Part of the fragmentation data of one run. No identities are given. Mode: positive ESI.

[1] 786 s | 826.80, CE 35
# m/z (Th)	RA
689.87	190
690.77	999
708.08	50
708.81	49
712.05	136
712.89	179
730.48	55
732.77	220
790.84	41
807.62	108
808.65	321
826.72	43

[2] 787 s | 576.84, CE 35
# m/z (Th)	RA
439.88	120
440.96	191
462.06	148
462.84	389
482.72	493
500.25	51
513.91	56
540.68	53
557.76	319
558.80	999
559.79	88
576.92	89

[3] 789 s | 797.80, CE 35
# m/z (Th)	RA
560.91	42
576.85	43
660.74	627
661.89	687
665.90	107
679.46	51
682.84	294
683.66	831
700.43	67
701.68	214
703.00	161
703.79	375
713.03	109
734.86	69
751.76	231
761.51	196
777.38	47
778.02	46
778.84	437
779.72	999
780.69	102
797.91	152

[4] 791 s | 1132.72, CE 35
# m/z (Th)	RA
566.80	61
826.89	82
860.03	41
860.78	90
938.08	58
957.66	41
975.79	53
995.44	381
996.65	999
1017.78	170
1018.62	404
1036.47	47
1038.28	71
1063.84	66
1075.79	62
1088.50	65
1113.69	87
1114.56	145
1132.47	69

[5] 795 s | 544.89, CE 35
# m/z (Th)	RA
158.93	161
408.04	46
408.98	94
430.93	307
450.24	101
450.92	376
468.14	57
482.09	51
508.67	69
526.24	263
526.87	999
527.89	69
545.07	74

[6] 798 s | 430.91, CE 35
# m/z (Th)	RA
158.87	999
295.02	186
336.20	45
337.00	294
342.07	83
343.02	45
412.88	161

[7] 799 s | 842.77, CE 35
# m/z (Th)	RA
560.91	713
657.03	59
705.66	539
706.73	999
709.90	62
710.83	88
724.63	93
727.23	162
728.05	436
728.77	857
745.38	88
746.66	190
747.70	139
748.82	359
756.83	62
796.80	114
805.21	56
806.66	92
823.04	192
823.91	721
824.76	908
842.78	65

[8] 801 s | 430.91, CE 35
# m/z (Th)	RA
158.85	999
294.91	165
336.86	303
341.09	44
342.02	82
411.73	46
412.76	141

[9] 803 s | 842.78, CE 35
# m/z (Th)	RA
560.82	578
569.88	50
570.85	87
705.76	456
706.71	854
710.98	60
724.60	145
727.89	450
728.84	666
745.86	80
746.77	75
747.63	86
748.70	330
766.37	62
767.16	46
778.71	48
796.22	63
806.48	220
822.27	92
823.57	438
824.58	999
842.65	104

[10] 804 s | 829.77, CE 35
# m/z (Th)	RA
692.93	594
693.80	579
714.74	309
715.79	539
733.00	105
734.17	96
735.57	374
743.92	59
744.79	48
753.60	45
783.76	79
784.78	48
785.77	58
791.73	53
793.79	136
810.14	140
810.84	999
811.83	849
828.20	62
829.59	163

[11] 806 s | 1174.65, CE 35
# m/z (Th)	RA
629.87	103
697.96	65
756.79	68
856.83	64
902.03	98
902.89	74
968.63	69
969.95	78
1037.62	917
1038.73	999
1055.60	85
1057.80	85
1058.71	102
1059.64	238
1060.51	507
1080.71	299
1088.54	120
1111.36	79
1127.66	74
1154.70	103
1156.13	138
1156.79	162

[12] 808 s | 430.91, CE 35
# m/z (Th)	RA
158.98	999
294.97	157
336.88	346
342.12	67
343.18	61
412.25	61
412.92	148

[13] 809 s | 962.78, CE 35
# m/z (Th)	RA
826.08	137
826.85	999
848.72	95
868.86	210
944.40	60

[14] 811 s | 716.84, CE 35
# m/z (Th)	RA
579.95	91
580.90	185
602.28	143
602.92	230
619.85	44
620.74	127
622.79	999
639.62	53
640.42	58
698.66	477
699.70	56
716.51	108

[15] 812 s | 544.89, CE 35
# m/z (Th)	RA
158.89	223
407.98	41
408.88	132
430.98	211
450.70	382
451.74	62
508.81	58
524.75	42
526.04	110
526.84	999
544.53	104

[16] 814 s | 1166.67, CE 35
# m/z (Th)	RA
779.68	72
826.76	312
827.54	89
893.82	70
894.77	183
915.66	120
962.72	773
1028.55	136
1029.69	964
1030.66	999
1051.61	451
1052.64	799
1056.67	90
1070.62	81
1071.96	178
1072.68	175
1081.74	74
1102.39	69
1130.76	101
1146.28	79
1147.74	232
1148.57	175

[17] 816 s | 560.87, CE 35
# m/z (Th)	RA
158.97	92
424.06	54
424.86	608
446.03	75
446.97	212
464.80	44
466.41	336
467.05	612
484.76	40
524.87	86
542.07	383
542.89	999
543.91	90
560.73	114

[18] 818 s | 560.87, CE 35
# m/z (Th)	RA
158.98	203
423.82	61
424.82	347
446.95	263
464.15	40
466.27	148
466.92	778
467.82	54
484.56	84
514.92	55
517.03	59
524.90	90
540.83	109
542.20	532
542.89	999
543.78	80
560.71	200

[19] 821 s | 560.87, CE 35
# m/z (Th)	RA
158.97	103
424.16	109
425.02	299
446.87	171
466.20	105
466.87	643
516.37	44
525.01	56
540.89	78
542.01	227
542.80	999
543.77	104
560.83	178

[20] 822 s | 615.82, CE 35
# m/z (Th)	RA
478.83	217
480.01	218
500.76	196
501.83	225
519.92	68
520.86	473
521.75	631
538.47	74
539.25	63
552.02	72
553.06	128
569.67	80
571.03	72
578.94	114
580.00	63
587.81	59
594.89	148
595.89	87
596.73	999
597.78	802
598.82	81
615.51	187

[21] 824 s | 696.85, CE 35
# m/z (Th)	RA
560.77	999
582.89	79
602.82	190
678.60	139

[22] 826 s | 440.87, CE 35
# m/z (Th)	RA
158.96	265
304.20	77
305.05	54
325.87	154
326.99	87
346.89	163
364.98	42
396.43	47
421.85	534
422.88	999
423.73	96
440.92	94

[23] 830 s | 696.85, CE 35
# m/z (Th)	RA
560.92	999
582.78	99
602.90	179
678.82	156

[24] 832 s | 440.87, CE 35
# m/z (Th)	RA
158.99	369
304.99	92
325.92	176
327.00	142
343.62	44
344.76	56
346.31	160
347.06	186
347.81	41
355.89	43
403.94	108
421.34	259
422.06	874
422.87	999
423.84	146
440.72	146

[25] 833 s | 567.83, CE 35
# m/z (Th)	RA
430.83	999
431.86	307
452.91	164
453.97	135
471.77	47
472.85	271
473.84	253
482.73	97
531.87	160
548.77	360
549.85	981
567.79	193

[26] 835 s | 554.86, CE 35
# m/z (Th)	RA
418.12	94
418.99	144
440.24	96
441.08	199
460.23	96
460.91	488
477.95	52
508.83	44
511.10	44
518.22	51
518.95	77
534.94	65
536.16	317
536.82	999
537.81	160
554.77	174

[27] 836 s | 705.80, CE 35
# m/z (Th)	RA
568.82	381
569.76	458
586.84	59
587.60	59
590.85	811
591.78	450
607.97	58
609.78	224
610.98	446
611.86	836
619.77	64
620.78	160
628.72	69
629.41	167
659.80	93
661.67	132
668.55	49
669.39	132
671.36	119
686.67	667
687.75	999
705.60	181

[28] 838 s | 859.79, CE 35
# m/z (Th)	RA
722.84	414
723.85	323
744.58	278
745.63	999
762.35	43
763.71	128
764.84	242
765.87	176
813.76	91
815.72	56
820.79	45
822.61	47
823.76	120
840.41	210
841.02	181
841.72	773
842.80	147
859.57	152

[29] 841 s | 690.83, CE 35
# m/z (Th)	RA
554.72	334
572.21	44
576.09	109
576.85	201
594.53	51
596.69	999
614.13	53
614.87	71
654.63	59
671.87	134
672.74	440
673.76	51
690.62	89

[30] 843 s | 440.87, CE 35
# m/z (Th)	RA
159.01	425
303.80	62
304.86	90
325.80	160
346.86	193
404.67	59
421.79	613
422.83	999
423.81	88
440.91	80

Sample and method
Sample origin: Homo sapiens
Mass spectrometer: Thermo LTQ XL
Preparation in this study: Sweat pooled, frozen, lyophilized; SDS-PAGE in 2 gels (175 ug peptides or 2 ug protein), slices excised, in-gel digested, reversed-phase nanoLC-MS/MS (Easy-Spray PepMap) on LTQ XL.
Run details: material: sweat; treatment: exercise on treadmill; fraction: gel slice 6; method: gel loaded with 175ug_Peptide
Data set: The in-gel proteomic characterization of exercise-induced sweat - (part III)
